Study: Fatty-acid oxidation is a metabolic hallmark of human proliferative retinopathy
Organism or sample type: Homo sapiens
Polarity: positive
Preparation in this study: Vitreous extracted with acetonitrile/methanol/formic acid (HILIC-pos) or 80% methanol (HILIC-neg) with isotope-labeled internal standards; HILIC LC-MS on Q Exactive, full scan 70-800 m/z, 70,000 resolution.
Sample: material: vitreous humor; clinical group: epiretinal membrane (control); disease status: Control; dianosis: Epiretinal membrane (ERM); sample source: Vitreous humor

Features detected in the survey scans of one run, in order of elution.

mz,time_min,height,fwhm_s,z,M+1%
236.080,10.44,4.4e5,6,1,9
104.107,10.47,1.7e6,2,-,-
167.013,10.47,1.0e6,132,-,-
144.982,10.48,7.7e5,6,-,-
170.092,10.49,6.2e5,3,-,-
89.060,10.50,1.9e6,9,-,-
217.107,10.50,6.9e5,6,-,-
100.076,10.50,3.9e5,3,-,-
296.066,10.50,3.2e5,4,1,8
113.107,10.52,2.5e5,7,-,-
125.986,10.56,1.7e6,4,-,-
144.982,10.56,7.5e5,3,-,-
171.149,10.58,1.6e6,5,-,-
84.960,10.60,4.8e5,7,-,-
100.076,10.60,4.4e5,31,-,-
192.074,10.61,1.3e5,20,-,-
214.095,10.61,1.1e5,8,-,-
144.982,10.61,7.3e5,3,-,-
114.091,10.63,1.3e6,4,-,-
164.074,10.63,4.4e5,8,1,6
102.055,10.63,3.6e5,8,-,-
89.060,10.64,1.6e6,5,-,-
241.129,10.64,1.1e5,5,-,-
170.092,10.66,1.2e6,21,-,-
84.960,10.68,3.9e5,3,-,-
114.091,10.71,1.4e6,19,-,-
182.985,10.72,7.0e5,18,1,6
89.060,10.74,1.8e6,7,-,-
83.060,10.75,4.2e5,103,-,-
118.065,10.77,6.5e5,32,-,-
159.149,10.77,1.5e5,6,1,12
260.197,10.78,1.3e5,5,1,15
144.982,10.85,7.9e5,17,-,-
125.986,10.86,1.7e6,20,-,-
171.149,10.89,1.6e6,60,-,-
117.091,10.91,9.7e5,47,-,-
217.107,10.91,7.3e5,28,-,-
246.181,10.95,2.2e5,5,1,12
144.982,11.03,7.9e5,10,-,-
182.985,11.04,8.4e5,24,-,-
136.105,11.05,4.9e5,2,-,-
205.155,11.08,1.2e6,7,1,8
217.107,11.08,6.7e5,15,-,-
89.060,11.10,1.7e6,3,-,-
114.091,11.12,1.3e6,4,-,-
89.060,11.15,1.9e6,8,-,-
114.091,11.16,1.3e6,2,-,-
84.960,11.16,4.4e5,38,-,-
125.986,11.17,1.5e6,5,-,-
114.091,11.24,1.3e6,6,-,-
182.985,11.24,8.8e5,10,-,-
144.982,11.25,7.7e5,46,-,-
118.065,11.27,6.6e5,25,-,-
79.021,11.28,2.9e5,84,-,-
89.060,11.29,1.8e6,4,-,-
129.102,11.30,3.0e5,7,-,-
141.000,11.31,9.8e5,37,-,-
182.985,11.32,9.0e5,2,-,-
89.060,11.34,1.9e6,6,-,-
114.091,11.35,1.3e6,9,-,-
130.086,11.35,4.8e5,21,-,-
182.985,11.38,9.2e5,3,-,-
190.163,11.40,1.1e6,7,-,-
130.086,11.40,8.0e5,4,-,-
214.084,11.42,1.1e5,10,-,-
118.065,11.47,6.1e5,4,-,-
89.060,11.48,1.9e6,8,-,-
84.960,11.48,3.9e5,5,-,-
125.986,11.49,1.6e6,6,-,-
125.986,11.55,1.6e6,9,-,-
214.084,11.55,1.1e5,7,-,-
100.076,11.58,4.5e5,25,-,-
84.960,11.58,4.2e5,34,-,-
195.123,11.58,2.1e5,455,-,-
114.091,11.63,1.3e6,15,-,-
217.107,11.63,7.9e5,2,-,-
118.065,11.63,6.3e5,10,-,-
89.060,11.63,2.0e6,8,-,-
141.959,11.63,1.1e6,74,-,-
141.000,11.63,1.0e6,13,-,-
117.091,11.63,1.0e6,58,-,-
149.023,11.63,7.2e5,102,-,-
79.021,11.63,2.9e5,19,-,-
195.102,11.66,1.5e5,46,-,-
179.128,11.69,3.0e5,7,2,15
357.249,11.69,1.3e5,6,-,-
73.065,11.71,2.0e6,2,-,-
217.107,11.74,6.3e5,4,-,-
125.986,11.76,1.5e6,14,-,-
118.065,11.77,6.3e5,12,-,-
73.065,11.77,2.1e6,3,-,-
217.107,11.81,7.4e5,4,-,-
114.091,11.84,1.3e6,9,-,-
141.000,11.84,9.6e5,10,-,-
89.060,11.87,1.8e6,5,-,-
217.107,11.89,6.9e5,6,-,-
141.000,11.90,9.0e5,5,-,-
141.959,11.91,1.1e6,13,-,-
89.060,11.92,1.7e6,4,-,-
144.982,11.92,7.6e5,6,-,-
